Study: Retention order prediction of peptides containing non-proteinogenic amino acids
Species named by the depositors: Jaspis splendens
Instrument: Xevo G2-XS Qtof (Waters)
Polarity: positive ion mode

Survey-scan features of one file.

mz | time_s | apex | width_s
145.929 | 148 | 5.0e2 | 4
117.936 | 148 | 3.1e2 | 1
117.934 | 148 | 3.0e2 | 2
128.951 | 149 | 5.4e2 | 3
114.974 | 149 | 2.8e2 | 0
97.969 | 149 | 3.2e2 | 1
128.955 | 150 | 3.1e2 | 2
96.967 | 150 | 3.7e2 | 0
89.512 | 150 | 3.6e2 | 1
292.106 | 151 | 3.6e2 | 0
113.962 | 151 | 3.5e2 | 0
221.083 | 151 | 3.4e2 | 3
97.965 | 151 | 2.3e2 | 1
128.947 | 152 | 2.6e2 | 2
130.965 | 152 | 3.8e2 | 2
117.934 | 152 | 2.8e2 | 1
145.930 | 152 | 5.7e2 | 1
97.972 | 152 | 2.6e2 | 0
113.965 | 152 | 3.4e2 | 1
194.073 | 153 | 2.5e2 | 1
89.504 | 153 | 2.3e2 | 1
157.086 | 153 | 2.3e2 | 1
141.964 | 154 | 4.2e2 | 1
113.964 | 154 | 3.9e2 | 1
96.965 | 154 | 4.0e2 | 1
96.957 | 155 | 3.2e2 | 1
327.119 | 155 | 5.3e2 | 1
145.929 | 155 | 6.1e2 | 2
113.966 | 155 | 3.9e2 | 1
221.086 | 155 | 2.9e2 | 1
89.505 | 155 | 2.4e2 | 1
117.934 | 155 | 3.5e2 | 2
128.951 | 155 | 3.3e2 | 2
157.080 | 156 | 2.4e2 | 1
130.965 | 156 | 2.9e2 | 2
130.968 | 156 | 5.5e2 | 2
130.964 | 158 | 3.9e2 | 2
96.963 | 158 | 4.7e2 | 2
158.000 | 159 | 2.7e2 | 2
193.074 | 159 | 3.0e2 | 0
229.153 | 160 | 4.0e2 | 3
102.090 | 160 | 2.7e2 | 1
155.001 | 161 | 2.4e2 | 0
158.972 | 161 | 4.3e2 | 1
116.107 | 161 | 2.3e2 | 1
89.506 | 161 | 2.9e2 | 1
113.962 | 161 | 3.5e2 | 1
158.002 | 162 | 2.6e2 | 1
117.933 | 162 | 3.5e2 | 0
145.929 | 162 | 5.9e2 | 1
130.965 | 162 | 3.5e2 | 4
96.964 | 162 | 5.4e2 | 1
97.965 | 162 | 2.5e2 | 0
141.955 | 163 | 4.6e2 | 1
128.950 | 163 | 4.2e2 | 0
221.085 | 163 | 2.7e2 | 3
128.953 | 164 | 3.6e2 | 1
221.083 | 164 | 3.4e2 | 2
193.075 | 164 | 2.4e2 | 1
97.967 | 165 | 2.7e2 | 1
128.948 | 165 | 4.8e2 | 1
113.961 | 165 | 2.7e2 | 3
90.506 | 165 | 2.3e2 | 1
130.963 | 165 | 4.0e2 | 1
221.087 | 165 | 3.1e2 | 1
141.955 | 165 | 3.8e2 | 1
141.964 | 166 | 3.7e2 | 1
156.966 | 166 | 2.5e2 | 0
96.963 | 166 | 3.8e2 | 1
221.085 | 166 | 2.9e2 | 1
113.965 | 167 | 3.2e2 | 2
96.959 | 168 | 5.7e2 | 3
130.967 | 168 | 3.1e2 | 1
221.082 | 168 | 2.9e2 | 2
325.108 | 169 | 3.4e2 | 1
130.964 | 169 | 5.9e2 | 1
113.961 | 169 | 3.1e2 | 2
145.932 | 170 | 4.3e2 | 2
113.964 | 170 | 3.7e2 | 3
114.972 | 170 | 2.7e2 | 1
128.950 | 170 | 3.9e2 | 1
141.960 | 170 | 5.8e2 | 1
186.965 | 171 | 3.3e2 | 1
128.956 | 171 | 2.5e2 | 1
221.087 | 171 | 3.1e2 | 1
231.166 | 171 | 3.0e2 | 1
145.929 | 171 | 3.2e2 | 1
128.949 | 172 | 3.3e2 | 2
221.085 | 172 | 4.2e2 | 1
113.965 | 172 | 2.9e2 | 1
130.964 | 173 | 3.3e2 | 1
231.172 | 173 | 3.6e2 | 1
145.928 | 173 | 5.7e2 | 2
117.935 | 173 | 4.6e2 | 0
130.967 | 174 | 3.3e2 | 4
116.106 | 174 | 2.6e2 | 0
128.946 | 174 | 3.2e2 | 1
325.115 | 174 | 2.3e2 | 1
96.966 | 174 | 2.4e2 | 1
89.508 | 174 | 2.4e2 | 1
130.970 | 174 | 2.4e2 | 1
221.085 | 175 | 2.5e2 | 1
461.259 | 175 | 2.7e2 | 1
128.950 | 175 | 4.7e2 | 1
130.966 | 175 | 5.5e2 | 1
113.963 | 175 | 2.9e2 | 3
141.957 | 176 | 6.1e2 | 1
128.953 | 176 | 2.3e2 | 1
221.085 | 176 | 2.5e2 | 1
128.948 | 176 | 2.5e2 | 1
221.081 | 176 | 2.5e2 | 1
141.951 | 177 | 3.2e2 | 1
130.963 | 177 | 2.7e2 | 1
112.953 | 177 | 2.5e2 | 1
128.951 | 177 | 3.6e2 | 3
221.088 | 177 | 2.8e2 | 1
113.962 | 178 | 2.8e2 | 2
113.965 | 179 | 3.6e2 | 1
141.963 | 179 | 2.6e2 | 1
221.084 | 180 | 3.4e2 | 1
145.932 | 180 | 3.1e2 | 1
116.108 | 180 | 2.5e2 | 1
113.963 | 180 | 3.0e2 | 1
145.929 | 181 | 2.9e2 | 1
128.952 | 181 | 3.3e2 | 1
117.936 | 181 | 2.6e2 | 2
130.966 | 181 | 3.9e2 | 1
102.093 | 181 | 2.8e2 | 0
113.965 | 182 | 3.0e2 | 3
116.104 | 182 | 2.7e2 | 1
221.083 | 182 | 2.4e2 | 1
128.951 | 183 | 4.0e2 | 1
221.084 | 184 | 3.0e2 | 1
130.965 | 184 | 2.5e2 | 1
116.108 | 184 | 2.6e2 | 1
141.964 | 185 | 2.7e2 | 1
130.166 | 185 | 2.4e2 | 2
116.108 | 186 | 2.5e2 | 1
261.125 | 186 | 2.4e2 | 1
90.508 | 186 | 3.2e2 | 1
128.950 | 186 | 2.8e2 | 1
112.962 | 187 | 2.3e2 | 1
113.967 | 187 | 3.1e2 | 1
128.954 | 187 | 4.7e2 | 1
117.936 | 187 | 2.8e2 | 1
145.935 | 187 | 2.6e2 | 1
89.507 | 187 | 2.4e2 | 1
128.951 | 188 | 3.2e2 | 2
141.959 | 190 | 5.9e2 | 4
221.086 | 190 | 2.6e2 | 1
145.929 | 190 | 5.7e2 | 1
113.966 | 191 | 3.8e2 | 1
130.965 | 191 | 4.0e2 | 1
89.506 | 191 | 2.6e2 | 0
141.957 | 191 | 3.4e2 | 1
158.001 | 192 | 2.6e2 | 1
102.094 | 192 | 2.4e2 | 2
221.085 | 194 | 2.3e2 | 1
145.928 | 194 | 5.4e2 | 1
113.960 | 194 | 2.6e2 | 1
141.959 | 194 | 5.6e2 | 3
221.082 | 194 | 2.6e2 | 1
89.507 | 194 | 3.6e2 | 1
116.106 | 195 | 2.3e2 | 2
96.969 | 195 | 3.7e2 | 0
113.960 | 196 | 4.3e2 | 1
141.959 | 196 | 5.5e2 | 1
128.950 | 196 | 3.8e2 | 4
141.964 | 196 | 3.8e2 | 2
102.091 | 198 | 2.6e2 | 1
141.957 | 198 | 4.4e2 | 3
221.090 | 198 | 2.7e2 | 2
102.095 | 198 | 3.4e2 | 1
89.505 | 199 | 2.5e2 | 1
141.967 | 199 | 2.4e2 | 0
221.086 | 199 | 2.4e2 | 2
145.930 | 199 | 3.7e2 | 2
130.970 | 199 | 2.4e2 | 1
113.966 | 200 | 3.1e2 | 2
186.957 | 200 | 5.0e2 | 2
221.082 | 200 | 3.1e2 | 1
130.965 | 200 | 3.7e2 | 1
145.929 | 201 | 3.5e2 | 1
221.087 | 201 | 3.2e2 | 1
145.935 | 201 | 2.5e2 | 1
141.958 | 202 | 5.3e2 | 1
128.951 | 202 | 3.4e2 | 1
89.507 | 202 | 2.3e2 | 1
221.084 | 202 | 2.9e2 | 4
130.966 | 202 | 4.8e2 | 1
130.972 | 203 | 4.2e2 | 1
141.964 | 203 | 4.0e2 | 1
130.963 | 203 | 3.9e2 | 1
128.954 | 203 | 2.5e2 | 1
141.957 | 203 | 3.8e2 | 1
145.930 | 203 | 2.8e2 | 1
186.954 | 204 | 6.0e2 | 1
102.091 | 204 | 2.5e2 | 2
159.963 | 205 | 2.6e2 | 1
221.081 | 205 | 3.0e2 | 2
